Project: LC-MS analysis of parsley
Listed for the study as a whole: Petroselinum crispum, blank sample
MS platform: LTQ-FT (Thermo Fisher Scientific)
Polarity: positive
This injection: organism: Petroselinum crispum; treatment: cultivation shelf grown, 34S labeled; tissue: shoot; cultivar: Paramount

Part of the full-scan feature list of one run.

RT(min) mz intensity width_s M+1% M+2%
12.74 665.261 3.8e4 10 25 -
12.74 627.234 3.7e4 14 - -
12.77 945.270 4.0e4 8 31 -
12.80 503.208 1.1e5 8 21 -
12.80 614.312 5.5e4 7 - -
12.80 490.176 5.4e4 17 26 -
12.80 552.884 4.8e4 7 - -
12.80 845.326 4.4e4 7 - -
12.82 1407.428 1.2e5 8 60 40
12.82 381.073 4.8e4 8 27 -
12.85 286.092 1.4e5 5 - -
12.85 614.340 9.2e4 8 - -
12.85 552.905 7.0e4 8 - -
12.85 502.647 5.0e4 12 - -
12.85 361.133 4.7e4 7 - -
12.85 841.126 4.0e4 38 - -
12.85 1209.353 3.9e4 32 - -
12.88 1198.413 1.2e5 20 108 -
12.88 1189.407 1.1e5 22 66 24
12.88 552.911 7.3e4 10 - -
12.88 1108.382 6.9e4 22 107 -
12.88 1369.974 6.6e4 22 161 -
12.88 1279.941 5.5e4 25 33 -
12.88 789.856 5.0e4 10 - -
12.88 1382.200 4.3e4 17 - -
12.88 674.483 4.1e4 36 - -
12.88 1105.781 4.1e4 5 - -
12.88 394.940 3.8e4 12 - -
12.88 482.101 3.8e4 36 - -
12.88 1189.909 3.8e4 20 194 -
12.88 1353.995 3.7e4 22 - -
12.91 552.898 9.3e4 44 - -
12.91 1117.387 8.5e4 22 82 -
12.91 289.092 8.0e4 10 - -
12.91 363.068 7.5e4 9 - -
12.91 849.227 3.9e4 20 - -
12.91 1280.442 3.8e4 22 - -
12.94 1351.457 3.9e4 29 - -
12.97 1009.344 7.4e4 22 38 -
12.97 829.281 6.1e4 19 37 -
12.97 1288.445 3.8e4 25 103 -
13.00 614.309 9.6e4 10 - -
13.00 811.271 9.6e4 14 - -
13.00 361.134 6.9e4 19 18 -
13.00 1279.439 4.7e4 21 - -
13.00 649.198 3.9e4 17 41 -
13.02 523.187 1.3e5 29 - -
13.02 289.092 8.4e4 12 - -
13.05 525.121 1.4e5 22 - -
13.05 363.069 8.8e4 14 - -
13.05 687.174 8.6e4 22 24 -
13.08 614.320 9.8e4 16 - -
13.08 490.177 9.3e4 15 20 -
13.08 552.890 8.5e4 16 - -
13.08 867.238 7.4e4 27 44 -
13.08 502.629 5.6e4 17 - -
13.08 789.840 5.5e4 31 - -
13.08 504.192 4.9e4 14 - -
13.08 1118.389 4.2e4 24 - -
13.08 725.191 3.8e4 14 - -
13.08 1027.857 3.7e4 24 - -
13.11 691.108 8.2e4 17 - -
13.11 1029.290 5.4e4 24 - -
13.11 252.144 4.1e4 10 - -
13.11 1105.758 4.0e4 26 - -
13.14 594.260 7.6e4 13 24 -
13.17 706.188 5.8e4 17 - -
13.17 502.634 5.4e4 24 - -
13.19 1227.364 7.7e4 22 48 24
13.19 614.345 5.8e4 10 - -
13.22 1044.383 1.2e5 20 43 -
13.22 552.908 6.8e4 14 - -
13.22 1054.316 5.7e4 15 76 -
13.22 883.257 5.7e4 17 - -
13.22 502.646 4.2e4 13 - -
13.22 1386.497 3.8e4 19 - -
13.22 1217.389 3.7e4 22 110 -
13.25 783.216 9.6e4 34 30 -
13.25 1382.185 4.6e4 17 - -
13.27 712.199 5.4e4 17 60 -
13.27 552.911 4.3e4 5 - -
13.27 541.141 4.0e4 27 38 -
13.30 614.328 1.1e5 34 - -
13.30 738.151 9.2e4 17 23 -
13.30 502.637 6.3e4 17 - -
13.30 883.758 5.1e4 19 57 -
13.33 193.070 6.0e4 9 - -
13.36 588.098 6.4e4 19 15 -
13.36 193.070 6.2e4 11 - -
13.39 725.234 4.6e4 14 26 -
13.43 601.155 5.1e4 14 23 -
13.45 630.108 9.9e4 16 19 -
13.59 552.914 4.7e4 7 - -
13.62 605.132 4.0e4 17 26 -
13.62 614.358 3.7e4 7 - -
13.65 487.069 1.4e5 14 18 8
13.74 473.090 5.9e4 11 18 -
13.74 649.158 4.2e4 11 21 -
13.81 885.248 1.4e5 8 32 10
13.81 459.111 1.3e5 8 17 -
13.81 591.153 1.2e5 9 17 -
13.81 193.070 9.1e4 8 9 -
13.81 385.134 7.8e4 9 13 -
13.81 753.206 7.4e4 6 25 -
13.81 193.070 7.0e4 4 12 -
13.81 256.082 6.8e4 9 - -
13.81 475.074 6.4e4 9 - -
13.81 474.066 5.8e4 8 - -
13.81 864.319 5.8e4 8 36 -
13.84 522.203 1.3e5 8 17 -
13.84 643.148 1.2e5 6 - -
13.84 622.219 4.9e4 6 - -
13.84 459.208 4.2e4 6 - -
13.86 337.089 1.2e5 4 - -
13.86 587.181 4.5e4 8 - -
13.86 641.249 3.7e4 4 - -
13.89 552.890 1.1e5 12 - -
13.89 299.133 8.2e4 6 - -
13.89 683.143 8.1e4 8 - -
13.89 597.259 6.7e4 5 - -
13.89 523.223 6.0e4 6 - -
13.89 637.218 5.9e4 5 - -
13.89 638.213 5.3e4 6 - -
13.89 662.213 5.3e4 6 - -
13.89 377.048 4.5e4 14 - -
13.89 394.924 4.3e4 20 - -
13.89 645.186 3.6e4 6 - -
13.91 843.097 1.4e5 13 - -
13.91 1120.611 1.1e5 14 - -
13.91 1124.112 1.1e5 14 - -
13.91 502.633 1.0e5 12 - -
13.91 177.039 8.8e4 6 - -
13.91 1127.636 8.5e4 14 - -
13.91 1122.359 7.8e4 14 - -
13.91 1382.188 7.7e4 12 - -
13.91 1105.764 7.3e4 12 - -
13.91 1125.872 6.7e4 14 - -
13.91 394.931 6.5e4 9 - -
13.91 450.505 6.0e4 13 - -
13.91 368.602 5.7e4 11 - -
13.91 460.749 5.6e4 12 - -
13.91 739.250 5.5e4 7 56 -
13.91 425.308 5.0e4 14 - -
13.91 332.561 4.6e4 6 - -
13.91 610.567 4.4e4 13 - -
13.91 518.588 4.4e4 11 - -
13.91 177.039 4.4e4 6 - -
13.91 840.143 4.4e4 13 - -
13.91 425.092 4.2e4 6 - -
13.94 309.079 1.3e5 7 - -
13.94 750.205 1.2e5 13 - -
13.94 673.221 1.2e5 13 - -
13.94 561.196 1.2e5 13 - -
13.94 959.678 1.2e5 13 - -
13.94 560.322 1.1e5 13 - -
13.94 614.741 1.1e5 13 - -
13.94 339.092 1.0e5 10 - -
13.94 632.176 1.0e5 9 - -
13.94 747.088 1.0e5 13 - -
13.94 967.421 9.8e4 13 - -
13.94 612.646 9.3e4 11 - -
13.94 748.643 9.3e4 13 - -
13.94 519.212 9.1e4 7 48 -
13.94 563.835 8.6e4 13 - -
13.94 520.715 8.0e4 13 - -
13.94 484.103 7.8e4 7 - -
13.94 677.022 7.8e4 13 - -
13.94 481.134 7.3e4 11 - -
13.94 841.126 6.6e4 13 - -
13.94 613.692 6.4e4 13 - -
13.94 480.492 6.3e4 11 - -
13.94 518.838 6.2e4 13 41 -
13.94 518.464 6.2e4 14 60 -
13.94 1343.881 6.1e4 13 - -
13.94 847.067 6.0e4 13 - -
13.94 846.072 5.9e4 16 - -
13.94 674.483 5.9e4 11 - -
13.94 752.182 5.6e4 6 - -
13.94 1348.918 5.6e4 13 - -
13.94 560.758 5.6e4 11 - -
13.94 516.973 5.5e4 14 58 -
13.94 394.943 5.5e4 13 - -
13.94 1353.997 5.5e4 13 - -
13.94 483.073 5.4e4 13 - -
13.94 520.339 5.4e4 12 48 -
13.94 615.793 5.2e4 11 - -
13.94 839.163 5.2e4 14 - -
13.94 562.073 5.2e4 13 - -
13.94 519.587 4.7e4 13 - -
13.94 751.772 4.5e4 13 - -
13.94 311.083 4.5e4 6 - -
13.94 518.339 4.4e4 11 - -
13.94 611.605 4.3e4 11 - -
13.94 518.090 4.2e4 13 - -
13.94 479.850 4.1e4 14 - -
13.94 670.711 3.8e4 11 - -
13.94 561.634 3.7e4 13 - -
13.94 517.345 3.7e4 13 - -
13.94 671.963 3.7e4 11 - -
13.94 1129.406 3.6e4 13 - -
13.94 750.988 3.6e4 14 - -
13.96 552.910 1.4e5 6 - -
13.96 578.202 1.4e5 7 - -
13.96 617.150 1.0e5 7 - -
13.96 789.849 9.7e4 7 - -
13.96 675.750 8.9e4 11 - -
13.96 502.642 8.4e4 11 - -
13.96 738.203 8.2e4 6 - -
13.96 414.197 6.4e4 6 - -
13.96 482.101 6.0e4 13 - -
13.96 481.779 6.0e4 14 - -
13.96 520.464 5.8e4 13 67 -
13.96 394.935 5.8e4 13 - -
13.96 517.966 5.2e4 13 - -
13.96 460.754 5.1e4 11 - -
13.96 299.134 4.8e4 8 - -
13.96 368.604 4.5e4 16 - -
13.96 966.122 4.2e4 13 - -
13.96 354.176 4.1e4 10 - -
13.96 456.170 4.1e4 9 - -
13.96 845.077 4.1e4 11 - -
13.96 235.055 3.9e4 6 - -
13.96 960.960 3.7e4 16 - -
13.99 691.124 1.3e5 13 - -
13.99 386.202 1.0e5 8 - -
13.99 502.213 9.6e4 6 - -
13.99 326.144 9.3e4 10 - -
13.99 502.638 8.9e4 13 - -
13.99 390.139 7.6e4 8 - -
13.99 548.192 6.8e4 8 - -
13.99 488.233 6.1e4 10 - -
13.99 356.191 4.5e4 7 - -
13.99 425.312 4.0e4 13 - -
13.99 181.044 3.8e4 6 - -
14.01 552.873 1.2e5 6 - -
14.01 423.090 7.2e4 8 - -
14.01 307.079 7.2e4 13 - -
14.04 335.074 3.8e4 14 - -
14.04 277.068 3.6e4 8 - -
14.10 614.312 7.0e4 12 - -
14.10 691.098 5.8e4 21 - -
14.13 242.989 1.2e5 20 - -
14.13 514.113 4.7e4 15 - -
14.15 237.059 5.8e4 10 14 -
14.18 237.060 1.1e5 14 11 -
14.18 322.113 5.4e4 15 - -
14.18 575.181 4.4e4 14 30 -
14.23 237.060 1.1e5 10 11 -
14.26 552.882 3.9e4 12 - -
14.29 564.176 5.0e4 20 28 -
14.31 552.915 3.8e4 8 - -
14.34 360.150 4.3e4 18 - -
14.57 360.150 8.1e4 13 16 -
14.60 723.196 6.8e4 25 30 -
14.60 247.057 5.3e4 12 12 19
14.60 455.152 5.2e4 15 - -
14.65 247.058 1.3e5 13 5 8
14.65 548.203 8.0e4 12 38 -
14.65 444.156 6.3e4 13 36 -
14.73 247.057 5.5e4 20 - -
14.73 614.327 5.3e4 30 - -
14.76 573.106 1.4e5 23 22 -
14.76 601.137 7.2e4 50 24 -
14.79 589.070 5.8e4 59 - -
14.79 418.155 3.8e4 10 - -
14.82 701.153 4.3e4 49 - -
14.82 209.101 3.7e4 21 - -
14.85 409.019 6.5e4 38 - -
14.85 646.067 4.8e4 38 - -
14.85 210.060 4.0e4 16 - -
14.88 614.344 4.3e4 9 - -
14.91 855.169 9.2e4 40 - -
14.91 438.980 6.4e4 33 14 -
14.91 552.896 5.3e4 54 - -
14.91 437.972 5.1e4 31 11 17
14.91 209.101 4.2e4 50 - -
14.91 620.163 3.8e4 33 - -
14.94 552.888 6.0e4 13 - -
14.94 524.102 5.0e4 22 40 -
14.94 516.116 4.4e4 33 - -
14.94 502.624 3.8e4 13 - -
15.00 691.117 5.1e4 42 - -
15.03 614.330 5.4e4 18 - -
15.10 732.196 3.9e4 29 49 -
15.13 418.155 5.8e4 33 - -
15.13 614.299 5.7e4 7 - -
15.13 552.871 4.8e4 9 - -
15.13 691.083 4.5e4 9 - -
15.13 524.149 4.1e4 40 - -
15.16 371.155 1.1e5 83 - -
15.16 210.061 6.5e4 16 - -
15.19 617.114 9.5e4 43 - -
15.22 614.317 5.9e4 11 - -
15.22 552.888 4.9e4 9 - -
15.25 691.104 4.9e4 11 - -
15.28 439.085 9.0e4 55 16 9
15.28 325.113 5.6e4 34 - -
15.31 436.122 5.5e4 31 - -
15.31 209.102 5.2e4 60 21 -
15.31 552.914 3.8e4 11 - -
15.34 664.146 4.3e4 54 29 -
15.40 614.286 4.9e4 7 - -
15.40 552.860 4.7e4 7 - -
15.45 226.128 4.5e4 31 - -
15.48 340.109 6.6e4 18 - -
15.51 691.079 4.0e4 9 - -
15.54 548.705 1.3e5 41 10 -
15.54 533.223 4.2e4 23 - -
15.60 455.152 7.2e4 51 - -
15.60 340.109 6.4e4 9 9 -
15.60 226.128 4.6e4 12 - -
15.60 436.170 3.9e4 41 - -
15.63 540.217 5.2e4 41 - -
15.63 511.167 4.4e4 54 19 -
15.66 209.102 5.4e4 36 - -
15.66 614.327 3.8e4 14 - -
15.72 247.058 1.4e5 26 - -
15.75 552.910 4.2e4 11 - -
15.75 533.223 3.7e4 13 - -
15.84 614.313 3.8e4 31 - -
15.93 614.320 3.8e4 24 - -
16.02 605.137 7.2e4 64 - -
16.24 397.042 4.6e4 73 - -
16.30 739.158 3.9e4 45 29 10
16.40 501.103 4.8e4 64 - -
16.46 531.064 4.0e4 56 - -
17.70 209.101 4.7e4 13 8 -
17.79 614.300 3.8e4 17 - -
18.28 698.306 4.1e4 79 - -
18.31 522.217 1.1e5 61 - -
18.37 719.236 9.9e4 118 - -
18.37 358.170 9.8e4 118 - -
19.16 470.223 4.3e4 48 - -
19.60 967.419 1.4e5 12 - -
19.60 209.101 1.3e5 9 - -
19.60 673.222 1.3e5 12 - -
19.60 675.750 1.1e5 12 - -
19.60 1124.113 1.0e5 12 - -
19.60 552.897 1.0e5 11 - -
19.60 1382.193 9.6e4 7 - -
19.60 502.646 9.5e4 8 - -
19.60 481.134 9.3e4 12 - -
19.60 691.111 9.2e4 13 - -
19.60 1122.362 9.1e4 7 - -
19.60 677.021 8.9e4 12 - -
19.60 563.834 8.8e4 12 - -
19.60 1127.636 8.5e4 12 - -
19.60 518.464 7.9e4 12 55 -
19.60 674.483 7.5e4 9 - -
19.60 226.128 7.4e4 9 - -
19.60 394.939 7.3e4 8 - -
19.60 614.316 6.9e4 7 - -
19.60 516.974 6.8e4 12 50 -
19.60 483.072 6.8e4 12 - -
19.60 520.338 6.7e4 11 42 -
19.60 560.759 6.5e4 14 - -
19.60 839.164 6.1e4 14 - -
19.60 450.505 5.8e4 12 - -
19.60 460.758 5.6e4 14 - -
19.60 845.077 5.6e4 7 - -
19.60 750.986 5.5e4 7 - -
19.60 966.120 5.4e4 14 - -
19.60 425.319 5.4e4 11 - -
19.60 519.586 5.3e4 12 58 -
19.60 517.346 4.8e4 12 - -
19.60 517.966 4.8e4 25 - -
19.60 671.964 4.7e4 9 - -
19.60 957.126 4.7e4 11 - -
19.60 610.568 4.6e4 16 - -
19.60 483.722 4.5e4 12 - -
19.60 479.851 4.4e4 12 - -
19.60 561.634 4.3e4 12 - -
19.60 611.605 4.1e4 9 - -
19.60 516.233 4.0e4 12 - -
19.60 480.171 4.0e4 12 - -
19.60 1129.406 3.9e4 14 - -
19.60 564.719 3.8e4 13 - -
19.60 522.226 3.7e4 14 - -
19.60 691.099 3.7e4 9 - -
19.63 561.196 1.2e5 12 - -
19.63 750.204 1.2e5 12 - -
19.63 843.097 1.2e5 12 - -
19.63 614.740 1.2e5 12 - -
19.63 614.329 1.1e5 9 - -
19.63 560.322 1.1e5 12 - -
19.63 612.647 1.0e5 12 - -
19.63 747.089 1.0e5 12 - -
19.63 748.643 9.3e4 12 - -
19.63 552.900 9.2e4 14 - -
19.63 1120.613 8.8e4 12 - -
19.63 519.212 8.8e4 14 60 -
19.63 520.714 8.1e4 14 - -
19.63 1105.769 7.8e4 9 - -
19.63 163.059 7.0e4 11 - -
19.63 518.837 6.9e4 11 45 -
19.63 847.066 6.8e4 11 - -
19.63 481.779 6.7e4 11 - -
19.63 502.636 6.7e4 9 - -
19.63 225.096 6.6e4 7 - -
19.63 846.070 6.2e4 12 - -
